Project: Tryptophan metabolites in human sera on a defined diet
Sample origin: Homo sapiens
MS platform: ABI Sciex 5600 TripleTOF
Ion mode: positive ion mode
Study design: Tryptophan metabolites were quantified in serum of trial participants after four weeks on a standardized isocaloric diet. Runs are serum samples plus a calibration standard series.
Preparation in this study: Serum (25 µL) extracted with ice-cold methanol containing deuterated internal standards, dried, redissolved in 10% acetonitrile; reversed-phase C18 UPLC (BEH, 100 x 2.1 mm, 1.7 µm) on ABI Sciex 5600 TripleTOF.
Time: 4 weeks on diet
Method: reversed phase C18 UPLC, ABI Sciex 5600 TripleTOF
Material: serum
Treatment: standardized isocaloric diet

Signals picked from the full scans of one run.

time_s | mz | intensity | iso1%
881 | 431.330 | 7.1e2 | 27
881 | 467.358 | 5.8e2 | -
881 | 469.381 | 3.8e2 | -
881 | 419.365 | 3.5e2 | -
881 | 307.298 | 2.6e2 | -
881 | 420.339 | 2.1e2 | -
881 | 361.314 | 1.9e2 | -
881 | 335.299 | 1.6e2 | -
881 | 443.357 | 1.6e2 | -
881 | 333.279 | 1.5e2 | -
881 | 359.299 | 1.3e2 | -
881 | 341.132 | 1.2e2 | -
881 | 371.265 | 8.2e1 | -
881 | 167.051 | 7.3e1 | -
883 | 95.093 | 4.9e2 | -
883 | 240.259 | 3.8e2 | -
886 | 272.252 | 7.2e2 | -
886 | 294.238 | 5.2e2 | -
886 | 135.129 | 4.1e2 | -
886 | 165.143 | 2.2e2 | -
886 | 395.377 | 1.9e2 | -
886 | 371.206 | 1.7e2 | -
886 | 428.853 | 1.5e2 | -
886 | 403.822 | 1.5e2 | -
886 | 355.330 | 1.0e2 | -
886 | 255.222 | 9.4e1 | -
886 | 283.203 | 8.4e1 | -
888 | 385.358 | 2.6e2 | -
888 | 497.405 | 2.5e2 | -
888 | 311.215 | 2.1e2 | -
888 | 365.312 | 2.0e2 | -
888 | 441.294 | 1.6e2 | -
888 | 225.209 | 1.4e2 | -
888 | 203.186 | 8.0e1 | -
890 | 228.220 | 6.1e2 | -
890 | 264.223 | 2.3e2 | -
890 | 343.171 | 2.2e2 | -
890 | 398.324 | 1.8e2 | -
890 | 420.370 | 1.4e2 | -
890 | 487.357 | 1.4e2 | -
890 | 397.801 | 8.6e1 | -
892 | 410.811 | 7.1e2 | -
892 | 494.419 | 7.0e2 | -
892 | 250.205 | 6.0e2 | -
892 | 121.111 | 4.7e2 | -
892 | 478.387 | 4.6e2 | -
892 | 180.156 | 3.7e2 | -
892 | 276.263 | 3.5e2 | -
892 | 393.343 | 2.7e2 | -
892 | 181.176 | 2.4e2 | -
892 | 323.295 | 2.1e2 | -
892 | 387.298 | 2.1e2 | -
892 | 402.818 | 2.0e2 | -
892 | 423.821 | 1.6e2 | -
892 | 163.163 | 1.5e2 | -
892 | 490.919 | 1.5e2 | -
892 | 379.326 | 1.2e2 | -
892 | 482.903 | 1.2e2 | -
892 | 295.186 | 1.1e2 | -
892 | 339.221 | 8.1e1 | -
892 | 425.833 | 7.4e1 | -
895 | 407.288 | 5.5e2 | -
895 | 95.093 | 4.6e2 | -
895 | 493.397 | 4.3e2 | 64
895 | 479.388 | 2.6e2 | -
895 | 452.363 | 2.0e2 | -
895 | 481.292 | 1.9e2 | -
895 | 97.073 | 1.8e2 | -
895 | 251.228 | 1.5e2 | -
895 | 105.078 | 1.2e2 | -
895 | 446.383 | 1.1e2 | -
895 | 397.384 | 9.6e1 | -
895 | 433.310 | 6.3e1 | -
897 | 395.147 | 6.6e2 | -
897 | 485.369 | 4.2e2 | -
897 | 283.256 | 3.3e2 | -
897 | 459.304 | 3.2e2 | 37
897 | 327.286 | 2.7e2 | -
897 | 471.382 | 2.6e2 | -
897 | 444.385 | 2.0e2 | -
897 | 483.713 | 1.3e2 | -
899 | 81.076 | 6.9e2 | -
899 | 91.061 | 6.6e2 | -
899 | 111.090 | 6.2e2 | -
899 | 170.170 | 6.0e2 | -
899 | 240.259 | 4.7e2 | -
899 | 296.291 | 4.5e2 | -
899 | 123.127 | 4.2e2 | -
899 | 147.130 | 4.2e2 | -
899 | 119.096 | 4.1e2 | -
899 | 451.360 | 3.1e2 | -
899 | 85.071 | 3.1e2 | -
899 | 192.155 | 3.1e2 | -
899 | 128.118 | 2.0e2 | -
899 | 420.284 | 2.0e2 | -
899 | 368.225 | 1.4e2 | -
902 | 485.453 | 6.7e2 | -
902 | 411.313 | 4.5e2 | -
902 | 482.875 | 3.9e2 | -
902 | 479.896 | 2.8e2 | 78
902 | 405.381 | 2.0e2 | -
902 | 313.179 | 1.7e2 | -
902 | 493.445 | 1.5e2 | -
902 | 372.362 | 1.0e2 | -
902 | 282.311 | 8.7e1 | -
902 | 341.305 | 8.5e1 | -
902 | 207.194 | 5.7e1 | -
904 | 463.396 | 3.0e2 | -
904 | 239.262 | 2.6e2 | -
904 | 362.310 | 2.3e2 | -
904 | 398.809 | 1.9e2 | -
904 | 453.366 | 1.9e2 | -
904 | 243.235 | 1.8e2 | -
904 | 361.208 | 1.7e2 | -
904 | 470.686 | 1.7e2 | -
904 | 471.882 | 1.6e2 | -
904 | 485.701 | 1.4e2 | -
904 | 412.821 | 1.2e2 | -
904 | 339.323 | 6.8e1 | -
906 | 139.124 | 2.2e2 | -
906 | 221.176 | 1.4e2 | -
906 | 437.391 | 1.3e2 | -
906 | 427.370 | 1.2e2 | -
909 | 343.325 | 7.2e2 | -
909 | 300.263 | 2.3e2 | -
909 | 491.356 | 1.9e2 | -
909 | 457.878 | 1.6e2 | -
909 | 357.341 | 1.5e2 | -
909 | 408.292 | 1.4e2 | -
909 | 54.036 | 1.2e2 | -
909 | 422.813 | 9.8e1 | -
909 | 143.972 | 9.8e1 | -
909 | 283.203 | 9.8e1 | -
911 | 460.358 | 3.6e2 | 64
911 | 323.257 | 3.2e2 | -
911 | 449.366 | 1.9e2 | -
911 | 463.357 | 1.2e2 | -
911 | 484.383 | 1.1e2 | -
913 | 91.061 | 5.4e2 | -
913 | 261.250 | 5.2e2 | -
913 | 93.077 | 4.4e2 | -
913 | 111.090 | 4.1e2 | -
913 | 81.075 | 4.0e2 | -
913 | 325.332 | 1.6e2 | -
913 | 399.307 | 1.5e2 | -
913 | 361.312 | 1.4e2 | -
915 | 383.325 | 6.4e2 | -
915 | 219.234 | 6.0e2 | -
915 | 276.261 | 2.2e2 | -
915 | 471.379 | 1.5e2 | -
915 | 421.380 | 1.2e2 | -
915 | 240.260 | 9.7e1 | -
915 | 350.293 | 6.7e1 | -
915 | 145.136 | 6.1e1 | -
915 | 291.261 | 6.1e1 | -
918 | 309.368 | 6.5e2 | -
918 | 321.277 | 5.8e2 | -
918 | 227.224 | 2.7e2 | -
918 | 229.167 | 2.0e2 | -
918 | 251.227 | 1.5e2 | -
918 | 435.396 | 1.4e2 | -
918 | 295.261 | 1.2e2 | -
918 | 470.390 | 8.7e1 | -
918 | 219.194 | 8.5e1 | -
918 | 401.388 | 8.2e1 | -
918 | 395.435 | 7.7e1 | -
920 | 447.401 | 7.7e2 | 27
920 | 275.303 | 3.8e2 | -
920 | 393.338 | 2.3e2 | -
920 | 470.448 | 2.1e2 | -
920 | 485.377 | 2.0e2 | -
920 | 469.378 | 2.0e2 | -
920 | 383.362 | 1.7e2 | -
920 | 249.212 | 1.4e2 | -
920 | 477.417 | 1.3e2 | -
920 | 445.379 | 1.2e2 | -
920 | 465.498 | 1.1e2 | -
920 | 174.650 | 1.0e2 | -
920 | 355.324 | 8.4e1 | -
920 | 431.438 | 7.1e1 | -
922 | 491.429 | 6.3e2 | -
922 | 331.301 | 6.1e2 | -
922 | 316.215 | 4.3e2 | -
922 | 389.314 | 3.5e2 | -
922 | 117.079 | 2.7e2 | -
922 | 365.310 | 2.1e2 | -
922 | 448.402 | 2.1e2 | -
922 | 453.338 | 1.9e2 | -
922 | 276.308 | 1.6e2 | -
922 | 438.838 | 8.8e1 | -
925 | 95.093 | 5.1e2 | -
925 | 223.192 | 4.4e2 | -
925 | 180.117 | 3.1e2 | -
925 | 242.309 | 5.7e1 | -
927 | 290.683 | 6.7e2 | -
929 | 237.246 | 4.5e2 | -
932 | 277.248 | 4.2e2 | -
932 | 402.310 | 1.5e2 | -
932 | 269.278 | 1.2e2 | -
932 | 205.179 | 9.6e1 | -
932 | 307.252 | 8.5e1 | -
934 | 489.413 | 4.6e2 | 39
934 | 435.324 | 4.0e2 | -
934 | 441.347 | 3.9e2 | -
934 | 395.322 | 1.9e2 | -
934 | 364.353 | 1.9e2 | -
934 | 403.323 | 1.4e2 | -
934 | 300.177 | 1.4e2 | -
934 | 412.316 | 9.5e1 | -
934 | 210.213 | 8.0e1 | -
934 | 279.127 | 6.7e1 | -
934 | 84.003 | 6.6e1 | -
936 | 416.337 | 3.6e2 | 39
936 | 415.322 | 3.4e2 | -
936 | 468.445 | 3.3e2 | -
936 | 430.429 | 3.0e2 | -
936 | 454.331 | 2.9e2 | -
936 | 463.397 | 2.8e2 | -
936 | 297.276 | 2.8e2 | -
936 | 327.264 | 2.5e2 | -
936 | 495.450 | 2.2e2 | -
936 | 424.413 | 1.9e2 | -
936 | 321.274 | 1.6e2 | -
936 | 393.256 | 1.6e2 | -
936 | 455.341 | 1.5e2 | -
936 | 380.294 | 1.2e2 | -
936 | 361.317 | 1.2e2 | -
936 | 283.208 | 1.1e2 | -
936 | 226.203 | 1.1e2 | -
936 | 490.037 | 1.1e2 | 135
936 | 371.274 | 8.8e1 | -
936 | 425.833 | 6.8e1 | -
936 | 481.447 | 6.6e1 | -
936 | 165.107 | 6.2e1 | -
938 | 385.339 | 7.5e2 | -
938 | 380.254 | 5.0e2 | -
938 | 185.172 | 5.0e2 | -
938 | 228.221 | 3.9e2 | -
938 | 366.305 | 1.8e2 | -
938 | 139.125 | 1.7e2 | -
938 | 373.318 | 1.4e2 | -
938 | 123.109 | 1.3e2 | -
938 | 130.061 | 1.2e2 | -
938 | 127.159 | 1.1e2 | -
938 | 313.179 | 9.6e1 | -
938 | 100.965 | 8.5e1 | -
938 | 255.226 | 8.3e1 | -
938 | 90.514 | 7.8e1 | -
938 | 358.345 | 7.5e1 | -
938 | 97.072 | 7.3e1 | -
941 | 213.207 | 6.7e2 | -
941 | 199.189 | 6.7e2 | -
941 | 227.225 | 5.9e2 | -
941 | 429.423 | 5.9e2 | -
941 | 171.155 | 4.4e2 | 18
941 | 331.301 | 4.4e2 | -
941 | 305.279 | 4.0e2 | -
941 | 157.137 | 3.5e2 | -
941 | 382.249 | 3.5e2 | 24
941 | 181.177 | 3.0e2 | -
941 | 167.159 | 2.8e2 | -
941 | 241.242 | 2.2e2 | -
941 | 113.142 | 2.0e2 | -
941 | 321.248 | 1.6e2 | -
941 | 129.102 | 1.5e2 | -
941 | 199.225 | 1.4e2 | -
941 | 424.325 | 1.4e2 | -
941 | 257.203 | 1.4e2 | -
941 | 141.176 | 1.2e2 | -
941 | 435.401 | 1.2e2 | -
941 | 336.218 | 1.2e2 | -
941 | 358.351 | 8.2e1 | -
941 | 423.390 | 6.6e1 | -
943 | 339.222 | 3.2e2 | -
943 | 143.120 | 3.0e2 | -
943 | 163.164 | 3.0e2 | -
943 | 195.194 | 2.9e2 | -
943 | 209.211 | 2.6e2 | -
943 | 367.376 | 2.4e2 | -
943 | 200.189 | 2.4e2 | -
943 | 291.300 | 2.3e2 | -
943 | 153.141 | 2.1e2 | -
943 | 177.181 | 2.0e2 | -
943 | 191.198 | 1.8e2 | -
943 | 309.314 | 1.7e2 | -
943 | 420.370 | 1.4e2 | -
943 | 354.228 | 1.4e2 | -
943 | 264.447 | 1.1e2 | -
943 | 155.193 | 1.1e2 | -
943 | 115.086 | 1.0e2 | -
943 | 85.107 | 8.5e1 | -
943 | 221.176 | 7.7e1 | -
943 | 169.212 | 6.3e1 | -
945 | 381.306 | 2.4e2 | -
945 | 357.343 | 1.7e2 | -
945 | 427.296 | 1.7e2 | -
945 | 395.376 | 1.4e2 | -
945 | 490.380 | 1.1e2 | -
948 | 471.187 | 7.7e2 | 25
948 | 433.419 | 3.9e2 | -
948 | 393.132 | 3.8e2 | -
948 | 493.172 | 2.4e2 | -
948 | 372.364 | 9.2e1 | -
950 | 311.290 | 1.5e2 | -
950 | 298.312 | 1.1e2 | -
952 | 297.273 | 4.5e2 | -
952 | 52.021 | 4.0e2 | -
952 | 409.341 | 3.7e2 | -
952 | 337.274 | 1.8e2 | -
952 | 448.397 | 5.6e1 | -
955 | 310.273 | 4.5e2 | -
955 | 487.399 | 4.4e2 | -
955 | 329.308 | 4.1e2 | -
955 | 473.407 | 4.0e2 | -
955 | 124.098 | 3.9e2 | -
955 | 467.427 | 3.9e2 | -
955 | 423.303 | 3.8e2 | 43
955 | 114.101 | 3.4e2 | -
955 | 217.127 | 3.4e2 | -
955 | 236.192 | 3.3e2 | -
955 | 344.329 | 3.3e2 | -
955 | 465.413 | 3.3e2 | -
955 | 399.310 | 3.0e2 | -
955 | 300.179 | 2.8e2 | -
955 | 447.440 | 2.8e2 | -
955 | 321.280 | 2.7e2 | -
955 | 123.128 | 2.7e2 | -
955 | 397.382 | 2.7e2 | -
955 | 268.299 | 2.6e2 | -
955 | 238.242 | 2.5e2 | -
955 | 297.311 | 2.4e2 | -
955 | 267.298 | 2.1e2 | -
955 | 383.333 | 2.1e2 | -
955 | 468.360 | 2.1e2 | -
955 | 109.110 | 2.1e2 | -
955 | 445.379 | 2.1e2 | -
955 | 442.353 | 2.1e2 | -
955 | 349.223 | 2.0e2 | -
955 | 400.819 | 2.0e2 | -
955 | 493.447 | 1.9e2 | -
955 | 171.120 | 1.9e2 | -
955 | 463.401 | 1.9e2 | -
955 | 235.192 | 1.6e2 | -
955 | 350.296 | 1.5e2 | -
955 | 221.210 | 1.5e2 | -
955 | 342.820 | 1.4e2 | -
955 | 97.109 | 1.4e2 | -
955 | 253.241 | 1.2e2 | -
955 | 113.105 | 1.0e2 | -
955 | 211.190 | 9.5e1 | -
955 | 411.814 | 9.2e1 | -
955 | 273.199 | 7.2e1 | -
955 | 92.044 | 6.3e1 | -
957 | 184.188 | 7.1e2 | -
957 | 198.205 | 7.1e2 | -
957 | 67.033 | 6.5e2 | -
957 | 170.171 | 5.9e2 | 17
957 | 156.153 | 5.7e2 | -
957 | 142.135 | 4.2e2 | -
957 | 53.017 | 3.3e2 | -
957 | 55.045 | 3.1e2 | -
957 | 137.145 | 2.1e2 | -
957 | 182.175 | 2.1e2 | -
957 | 121.112 | 2.0e2 | -
957 | 150.142 | 1.9e2 | -
957 | 161.148 | 1.9e2 | -
957 | 211.211 | 1.1e2 | -
957 | 133.113 | 9.6e1 | -
959 | 210.207 | 4.2e2 | -
959 | 337.203 | 1.6e2 | -
959 | 373.319 | 1.4e2 | -
959 | 397.272 | 8.7e1 | -
961 | 224.224 | 4.7e2 | -
961 | 364.258 | 1.9e2 | -
961 | 307.295 | 1.1e2 | -
961 | 368.348 | 8.2e1 | -
961 | 100.084 | 7.6e1 | -
961 | 336.221 | 6.6e1 | -
961 | 119.096 | 6.0e1 | -
964 | 165.180 | 6.2e2 | -
964 | 359.356 | 3.7e2 | -
964 | 128.119 | 3.1e2 | -
964 | 151.162 | 2.7e2 | -
964 | 149.146 | 2.4e2 | -
964 | 212.223 | 2.0e2 | -
964 | 205.216 | 1.9e2 | -
964 | 127.123 | 1.3e2 | -
964 | 179.160 | 1.1e2 | -
964 | 203.200 | 9.5e1 | -
964 | 141.141 | 7.9e1 | -
966 | 179.197 | 5.6e2 | 14
966 | 159.625 | 4.8e2 | -
966 | 341.344 | 4.3e2 | 36
966 | 196.189 | 3.7e2 | -
966 | 168.154 | 2.4e2 | -
966 | 182.172 | 2.4e2 | -
966 | 189.183 | 2.3e2 | -
966 | 338.348 | 2.3e2 | -
966 | 262.282 | 1.8e2 | -
966 | 262.436 | 9.3e1 | -
